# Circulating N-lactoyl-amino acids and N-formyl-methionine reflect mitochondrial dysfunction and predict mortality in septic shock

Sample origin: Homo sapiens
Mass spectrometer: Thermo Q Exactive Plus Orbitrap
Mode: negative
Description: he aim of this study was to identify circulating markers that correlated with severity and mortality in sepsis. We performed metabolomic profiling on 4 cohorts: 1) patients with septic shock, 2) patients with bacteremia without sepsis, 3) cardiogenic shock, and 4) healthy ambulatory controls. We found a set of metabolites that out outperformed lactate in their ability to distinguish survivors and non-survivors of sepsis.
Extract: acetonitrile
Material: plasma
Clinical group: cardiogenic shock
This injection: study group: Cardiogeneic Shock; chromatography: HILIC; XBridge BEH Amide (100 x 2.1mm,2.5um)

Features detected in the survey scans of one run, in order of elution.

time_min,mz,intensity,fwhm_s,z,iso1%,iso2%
3.40,329.923,8.3e4,12,-,-,-
3.40,311.912,3.8e4,11,-,-,-
3.40,194.906,3.7e4,6,-,-,-
3.42,245.078,7.5e5,10,1,10,-
3.42,185.022,3.6e5,12,-,-,-
3.42,258.921,2.8e5,19,-,-,-
3.42,187.019,1.2e5,12,-,-,-
3.42,583.257,1.2e5,11,1,37,-
3.42,385.029,1.1e5,6,-,-,-
3.42,367.966,1.1e5,7,-,-,-
3.42,253.019,9.2e4,12,-,-,-
3.42,276.932,9.0e4,19,-,-,-
3.42,305.099,7.7e4,8,-,-,-
3.42,323.054,7.0e4,7,-,-,-
3.42,736.939,6.0e4,12,-,-,-
3.42,257.925,6.0e4,18,-,-,-
3.44,114.031,3.3e5,10,-,-,-
3.44,193.013,2.1e5,10,-,-,-
3.44,337.168,1.1e5,12,2,42,-
3.44,77.016,8.2e4,7,-,-,-
3.44,92.931,6.5e4,8,-,-,-
3.44,195.011,5.9e4,10,-,-,-
3.44,276.055,5.1e4,10,-,-,-
3.44,259.921,3.9e4,17,-,-,-
3.46,97.005,1.8e5,10,-,-,-
3.46,295.052,4.6e4,9,-,-,-
3.46,158.034,4.4e4,6,-,-,-
3.48,137.036,2.5e5,21,-,-,-
3.48,293.055,1.3e5,10,-,-,-
3.51,248.024,1.2e5,12,-,-,-
3.51,663.232,9.5e4,7,-,-,-
3.53,198.954,6.8e5,22,-,-,-
3.53,599.321,2.7e5,6,1,36,-
3.53,197.958,1.7e5,25,-,-,-
3.53,411.108,7.4e4,9,-,-,-
3.53,232.925,5.3e4,17,-,-,-
3.55,597.305,1.9e5,5,1,31,-
3.55,199.954,8.0e4,25,-,-,-
3.55,300.113,4.8e4,13,-,-,-
3.55,135.031,4.4e4,10,-,-,-
3.57,215.015,5.7e5,9,1,7,35
3.57,595.289,3.0e5,6,1,30,-
3.57,77.016,2.0e5,7,-,-,-
3.57,344.157,1.6e5,6,2,41,-
3.57,332.077,1.1e5,10,-,-,-
3.57,296.100,5.5e4,16,-,-,-
3.57,587.288,4.2e4,6,-,-,-
3.59,505.033,1.6e5,7,-,-,-
3.59,303.082,6.4e4,9,-,-,-
3.59,507.029,6.4e4,5,-,-,-
3.59,334.074,4.3e4,7,-,-,-
3.61,243.135,6.3e5,6,1,12,-
3.61,180.053,5.6e5,9,-,-,-
3.61,216.030,4.3e4,7,-,-,-
3.61,138.988,3.6e4,11,-,-,-
3.63,350.088,5.2e5,6,1,19,-
3.63,526.248,2.9e5,7,1,26,-
3.63,252.088,2.7e5,6,1,14,-
3.63,462.177,2.5e5,6,1,22,-
3.63,264.626,2.1e5,6,-,-,-
3.63,197.973,8.7e4,21,-,-,-
3.63,550.246,7.7e4,5,-,-,-
3.63,352.993,6.7e4,5,-,-,-
3.63,317.668,6.3e4,5,-,-,-
3.63,108.920,6.0e4,22,-,-,-
3.63,106.923,5.8e4,21,-,-,-
3.63,609.365,5.3e4,10,-,-,-
3.63,217.062,5.2e4,16,-,-,-
3.63,384.186,5.1e4,5,-,-,-
3.63,91.967,4.4e4,16,-,-,-
3.65,197.808,5.7e5,5,-,-,-
3.65,611.380,4.8e5,8,1,38,10
3.65,164.836,4.6e5,5,-,-,-
3.65,195.811,3.9e5,5,-,-,-
3.65,167.035,3.8e5,13,1,9,-
3.65,142.973,3.6e5,23,-,-,-
3.65,140.976,3.5e5,23,-,-,-
3.65,364.098,2.0e5,5,-,-,-
3.65,195.976,1.6e5,21,-,-,-
3.65,335.135,1.1e5,6,-,-,-
3.65,123.949,9.0e4,25,-,-,-
3.65,282.991,5.9e4,6,-,-,-
3.65,323.668,5.6e4,8,-,-,-
3.65,280.993,5.3e4,7,-,-,-
3.65,200.951,5.3e4,18,-,-,-
3.65,217.030,5.1e4,6,-,-,-
3.65,290.776,4.0e4,16,-,-,-
3.67,139.985,8.0e5,11,-,-,-
3.67,299.081,7.8e5,6,-,-,-
3.67,70.946,5.5e5,24,-,-,-
3.67,72.943,5.5e5,23,-,-,-
3.67,264.101,3.1e5,6,-,-,-
3.67,87.973,3.1e5,23,-,-,-
3.67,301.078,2.3e5,6,-,-,-
3.67,89.970,2.1e5,25,-,-,-
3.67,127.015,2.0e5,20,-,-,-
3.67,127.051,1.9e5,6,-,-,-
3.67,187.098,1.9e5,13,-,-,-
3.67,288.779,1.4e5,15,-,-,-
3.67,138.056,1.2e5,12,-,-,-
3.67,125.946,9.2e4,24,-,-,-
3.67,335.102,8.4e4,8,-,-,-
3.67,125.036,7.3e4,18,-,-,-
3.67,429.242,5.4e4,5,-,-,-
3.67,310.660,5.4e4,8,-,-,-
3.67,695.333,4.2e4,11,-,-,-
3.69,117.019,7.7e5,11,-,-,-
3.69,196.029,5.7e5,6,-,-,-
3.69,131.035,5.0e5,12,-,-,-
3.69,286.115,4.7e5,7,2,36,-
3.69,128.035,4.3e5,11,-,-,-
3.69,337.168,3.6e5,6,2,30,-
3.69,145.051,3.3e5,11,-,-,-
3.69,126.031,3.3e5,15,-,-,-
3.69,94.981,3.3e5,4,-,-,-
3.69,119.045,2.6e5,11,-,-,-
3.69,105.019,2.5e5,10,-,-,-
3.69,336.160,2.4e5,7,2,39,-
3.69,159.066,2.2e5,12,-,-,-
3.69,173.082,2.1e5,10,-,-,-
3.69,297.062,2.0e5,7,-,-,-
3.69,257.176,2.0e5,6,-,-,-
3.69,130.051,1.9e5,13,-,-,-
3.69,201.035,1.9e5,17,-,-,-
3.69,302.115,1.7e5,5,-,-,-
3.69,108.030,1.6e5,10,-,-,-
3.69,193.979,1.5e5,22,-,-,-
3.69,123.048,1.4e5,10,-,-,-
3.69,121.033,8.1e4,6,-,-,-
3.69,185.082,8.0e4,13,-,-,-
3.69,353.091,8.0e4,10,-,-,-
3.69,141.980,8.0e4,7,-,-,-
3.69,99.926,7.9e4,25,-,-,-
3.69,157.051,6.8e4,23,-,-,-
3.69,126.056,6.0e4,7,-,-,-
3.69,120.049,5.9e4,8,-,-,-
3.69,615.103,5.9e4,5,-,-,-
3.69,314.082,5.5e4,8,-,-,-
3.69,838.006,5.3e4,7,-,-,-
3.69,123.020,4.6e4,17,-,-,-
3.69,291.210,3.8e4,11,-,-,-
3.71,129.056,7.8e5,24,-,-,-
3.71,112.986,6.6e5,13,-,-,-
3.71,116.035,5.3e5,13,1,13,-
3.71,252.063,5.1e5,5,-,-,-
3.71,112.999,4.5e5,12,1,10,-
3.71,142.051,4.5e5,12,1,18,-
3.71,88.004,4.1e5,13,-,-,-
3.71,139.017,4.0e5,5,-,-,-
3.71,161.082,3.9e5,4,-,-,-
3.71,158.082,3.6e5,7,-,-,-
3.71,125.991,3.1e5,6,-,-,-
3.71,85.030,2.9e5,7,-,-,-
3.71,106.981,2.8e5,5,-,-,-
3.71,327.021,2.6e5,5,-,-,-
3.71,144.067,2.6e5,8,-,-,-
3.71,240.984,2.5e5,5,-,-,-
3.71,255.160,2.4e5,6,-,-,-
3.71,128.040,2.3e5,5,-,-,-
3.71,279.233,2.2e5,17,1,26,-
3.71,163.007,2.1e5,5,-,-,-
3.71,317.114,2.1e5,7,-,-,-
3.71,208.062,2.1e5,7,-,-,-
3.71,72.993,2.1e5,17,-,-,-
3.71,152.002,2.0e5,5,-,-,-
3.71,335.081,1.9e5,5,-,-,-
3.71,217.086,1.9e5,5,-,-,-
3.71,167.046,1.5e5,8,-,-,-
3.71,112.015,1.3e5,22,-,-,-
3.71,143.035,1.3e5,7,-,-,-
3.71,307.048,1.2e5,5,-,-,-
3.71,174.077,1.2e5,6,-,-,-
3.71,319.059,1.2e5,6,-,-,-
3.71,196.049,1.2e5,7,-,-,-
3.71,351.018,1.1e5,5,-,-,-
3.71,99.045,1.1e5,7,-,-,-
3.71,469.162,9.4e4,6,-,-,-
3.71,251.040,9.0e4,5,-,-,-
3.71,201.113,8.7e4,5,-,-,-
3.71,269.212,8.4e4,23,-,-,-
3.71,253.218,8.2e4,18,-,-,-
3.71,156.067,7.9e4,23,-,-,-
3.71,107.050,7.7e4,7,-,-,-
3.71,282.252,7.2e4,12,-,-,-
3.71,172.062,7.1e4,6,-,-,-
3.71,145.087,5.9e4,7,-,-,-
3.71,273.008,5.8e4,7,-,-,-
3.73,300.040,7.7e5,6,-,-,-
3.73,237.025,7.7e5,5,-,-,-
3.73,159.030,6.4e5,5,-,-,-
3.73,275.095,6.1e5,7,-,-,-
3.73,144.030,6.0e5,6,-,-,-
3.73,105.053,5.1e5,6,-,-,-
3.73,221.111,4.5e5,5,-,-,-
3.73,231.992,4.3e5,6,-,-,-
3.73,145.014,4.1e5,6,-,-,-
3.73,283.264,4.0e5,20,1,15,-
3.73,152.023,2.3e5,10,-,-,-
3.73,93.997,2.1e5,5,-,-,-
3.73,236.028,1.8e5,5,-,-,-
3.73,192.981,1.7e5,5,-,-,-
3.73,527.050,1.7e5,6,-,-,-
3.73,481.245,1.6e5,7,-,-,-
3.73,275.023,1.5e5,6,-,-,-
3.73,234.081,1.5e5,6,-,-,-
3.73,134.013,1.5e5,11,-,-,-
3.73,98.036,1.3e5,8,-,-,-
3.73,186.114,1.2e5,6,-,-,-
3.73,189.004,1.1e5,10,-,-,-
3.73,274.098,1.1e5,7,-,-,-
3.73,250.024,1.0e5,7,-,-,-
3.73,278.113,9.0e4,5,-,-,-
3.73,141.056,8.4e4,5,-,-,-
3.73,227.202,6.5e4,33,-,-,-
3.73,157.062,6.4e4,10,-,-,-
3.73,114.056,6.2e4,11,-,-,-
3.73,171.066,6.1e4,18,-,-,-
3.73,136.010,5.0e4,7,-,-,-
3.75,115.040,5.5e5,15,-,-,-
3.75,180.034,5.1e5,5,-,-,-
3.75,207.014,4.7e5,12,-,-,-
3.75,111.045,4.1e5,7,-,-,-
3.75,98.025,4.0e5,93,-,-,-
3.75,249.061,3.1e5,7,-,-,-
3.75,314.056,2.8e5,6,-,-,-
3.75,251.021,2.0e5,7,-,-,-
3.75,158.046,1.7e5,7,-,-,-
3.75,247.100,1.7e5,5,-,-,-
3.75,182.950,1.6e5,6,-,-,-
3.75,222.044,1.6e5,5,-,-,-
3.75,328.998,1.5e5,8,-,-,-
3.75,287.123,1.5e5,6,-,-,-
3.75,290.644,1.3e5,5,-,-,-
3.75,297.028,1.3e5,7,-,-,-
3.75,108.020,1.3e5,11,-,-,-
3.75,231.050,1.2e5,5,-,-,-
3.75,206.017,1.2e5,12,-,-,-
3.75,248.065,1.1e5,13,-,-,-
3.75,187.003,8.7e4,10,-,-,-
3.75,260.096,7.3e4,6,-,-,-
3.75,91.051,7.2e4,28,-,-,-
3.75,259.130,7.1e4,6,-,-,-
3.75,283.995,6.1e4,5,-,-,-
3.75,124.040,5.1e4,27,-,-,-
3.75,140.035,5.0e4,10,-,-,-
3.77,112.052,7.6e5,22,-,-,-
3.77,139.007,7.5e5,6,-,-,-
3.77,128.047,6.0e5,6,-,-,-
3.77,230.997,4.5e5,6,-,-,-
3.77,284.991,2.8e5,6,-,-,-
3.77,239.040,1.8e5,5,-,-,-
3.77,243.160,1.7e5,7,-,-,-
3.77,267.035,1.5e5,10,-,-,-
3.77,164.023,1.5e5,5,-,-,-
3.77,112.040,1.2e5,29,-,-,-
3.77,406.976,1.1e5,5,-,-,-
3.77,523.255,1.0e5,5,-,-,-
3.77,303.012,9.0e4,12,-,-,-
3.77,316.660,8.7e4,13,-,-,-
3.77,137.987,8.3e4,6,-,-,-
3.77,105.038,5.1e4,18,-,-,-
3.77,96.960,5.0e4,28,-,-,-
3.79,100.004,7.1e5,6,-,-,-
3.79,293.032,3.9e5,6,-,-,-
3.79,500.279,3.9e5,6,-,-,-
3.79,113.024,3.6e5,13,-,-,-
3.79,305.055,3.4e5,9,-,-,-
3.79,230.023,3.4e5,5,-,-,-
3.79,381.029,3.1e5,5,-,-,-
3.79,175.025,3.1e5,16,-,-,-
3.79,253.145,2.4e5,8,-,-,-
3.79,345.156,2.3e5,5,-,-,-
3.79,232.088,2.1e5,9,-,-,-
3.79,255.114,2.1e5,16,-,-,-
3.79,400.074,2.0e5,5,-,-,-
3.79,236.103,1.7e5,7,-,-,-
3.79,341.124,1.5e5,7,-,-,-
3.79,150.056,1.5e5,7,-,-,-
3.79,226.024,1.5e5,10,-,-,-
3.79,337.058,1.4e5,5,-,-,-
3.79,116.973,1.4e5,58,-,-,-
3.79,283.069,1.4e5,5,-,-,-
3.79,168.042,1.3e5,9,-,-,-
3.79,479.229,1.3e5,5,-,-,-
3.79,502.275,1.1e5,6,-,-,-
3.79,314.906,9.1e4,5,-,-,-
3.79,289.189,8.8e4,5,-,-,-
3.79,143.131,8.7e4,5,-,-,-
3.79,234.931,8.5e4,11,-,-,-
3.79,171.103,8.0e4,51,-,-,-
3.79,110.036,6.8e4,15,-,-,-
3.79,88.041,6.6e4,29,-,-,-
3.79,187.061,6.1e4,23,-,-,-
3.79,190.018,5.5e4,5,-,-,-
3.81,224.028,6.8e5,10,-,-,-
3.81,631.241,5.7e5,7,1,33,-
3.81,597.365,5.3e5,7,1,35,-
3.81,312.073,4.0e5,6,-,-,-
3.81,204.088,2.8e5,6,-,-,-
3.81,314.151,2.3e5,13,-,-,-
3.81,303.002,2.3e5,9,-,-,-
3.81,312.909,2.0e5,6,-,-,-
3.81,277.145,1.8e5,6,-,-,-
3.81,364.098,1.8e5,6,-,-,-
3.81,136.040,1.6e5,12,-,-,-
3.81,587.072,1.3e5,5,-,-,-
3.81,325.166,1.0e5,6,-,-,-
3.81,220.061,9.2e4,7,-,-,-
3.81,303.652,7.8e4,10,-,-,-
3.81,301.637,7.5e4,6,-,-,-
3.81,303.135,6.8e4,6,-,-,-
3.81,583.256,4.8e4,15,-,-,-
3.81,625.361,4.6e4,9,-,-,-
3.81,94.928,4.3e4,12,-,-,-
3.81,462.286,4.2e4,10,-,-,-
3.83,195.811,7.0e5,4,-,-,-
3.83,116.929,6.6e5,9,-,-,-
3.83,135.895,6.1e5,14,-,-,-
3.83,194.906,5.5e5,7,-,-,-
3.83,100.023,4.8e5,6,-,-,-
3.83,199.805,4.7e5,11,-,-,-
3.83,210.932,4.4e5,7,-,-,-
3.83,229.049,3.3e5,10,-,-,-
3.83,162.843,3.0e5,10,-,-,-
3.83,160.842,2.7e5,10,-,-,-
3.83,132.900,2.6e5,14,-,-,-
3.83,343.995,2.6e5,12,-,-,-
3.83,144.013,2.5e5,6,-,-,-
3.83,160.936,2.0e5,6,-,-,-
3.83,137.892,1.9e5,14,-,-,-
3.83,309.652,1.7e5,6,2,43,-
3.83,289.637,1.4e5,6,-,-,-
3.83,209.934,1.2e5,6,-,-,-
3.83,316.131,1.2e5,13,-,-,-
3.83,253.093,1.2e5,7,-,-,-
3.83,273.146,1.1e5,6,-,-,-
3.83,229.120,1.1e5,5,-,-,-
3.83,300.629,9.7e4,5,-,-,-
3.83,183.016,9.0e4,6,-,-,-
3.83,233.155,8.9e4,7,-,-,-
3.83,482.230,8.2e4,6,-,-,-
3.83,235.068,7.3e4,7,-,-,-
3.83,117.929,7.2e4,29,-,-,-
3.83,227.104,6.8e4,5,-,-,-
3.83,759.289,6.1e4,6,-,-,-
3.83,201.067,6.1e4,9,-,-,-
3.83,333.101,6.0e4,16,-,-,-
3.83,582.245,4.4e4,6,-,-,-
3.85,336.073,7.6e5,5,-,-,-
3.85,262.039,6.1e5,6,-,-,-
3.85,158.021,4.2e5,12,-,-,-
3.85,345.164,4.1e5,6,2,40,-
3.85,181.072,4.0e5,9,-,-,-
3.85,121.051,3.4e5,9,-,-,-
3.85,267.124,3.0e5,7,-,-,-
3.85,251.095,2.6e5,7,-,-,-
3.85,164.840,2.6e5,9,-,-,-
3.85,193.035,2.2e5,5,-,-,-
3.85,197.046,2.1e5,9,-,-,-
3.85,222.968,1.7e5,14,-,-,-
3.85,509.276,1.6e5,6,-,-,-
3.85,200.987,1.4e5,12,-,-,-
3.85,179.038,1.4e5,12,-,-,-
3.85,231.046,1.3e5,9,-,-,-
3.85,283.109,1.0e5,34,-,-,-
3.85,166.835,1.0e5,10,-,-,-
3.85,213.017,9.7e4,7,-,-,-
3.85,195.906,9.2e4,6,-,-,-
3.85,316.045,8.7e4,12,-,-,-
3.85,350.128,8.2e4,16,-,-,-
3.85,335.162,8.0e4,7,-,-,-
3.85,296.063,7.5e4,5,-,-,-
3.85,153.869,7.4e4,13,-,-,-
3.85,302.644,7.1e4,16,-,-,-
3.85,238.913,6.9e4,7,-,-,-
3.85,291.084,6.7e4,7,-,-,-
3.85,92.925,6.4e4,11,-,-,-
3.85,114.031,6.2e4,11,-,-,-
3.85,369.086,6.1e4,5,-,-,-
3.85,250.098,5.9e4,5,-,-,-
3.85,144.103,5.8e4,6,-,-,-
3.85,128.999,5.4e4,6,-,-,-
3.85,92.958,4.9e4,10,-,-,-
3.85,94.922,4.7e4,11,-,-,-
3.87,96.970,7.4e5,20,-,-,-
3.87,511.292,6.8e5,5,1,30,-
3.87,627.375,6.7e5,6,1,40,7
3.87,246.992,6.6e5,6,-,-,-
3.87,201.027,5.8e5,14,-,-,-
3.87,298.043,4.2e5,6,-,-,-
3.87,220.971,4.2e5,11,-,-,-
3.87,191.083,4.2e5,5,-,-,-
3.87,269.067,4.0e5,6,-,-,-
3.87,159.103,3.9e5,6,-,-,-
3.87,267.074,3.7e5,7,-,-,-
3.87,115.015,3.6e5,16,-,-,-
3.87,277.110,3.5e5,9,-,-,-
3.87,131.071,3.5e5,7,-,-,-
3.87,308.078,3.4e5,6,-,-,-
3.87,181.001,2.9e5,20,-,-,-
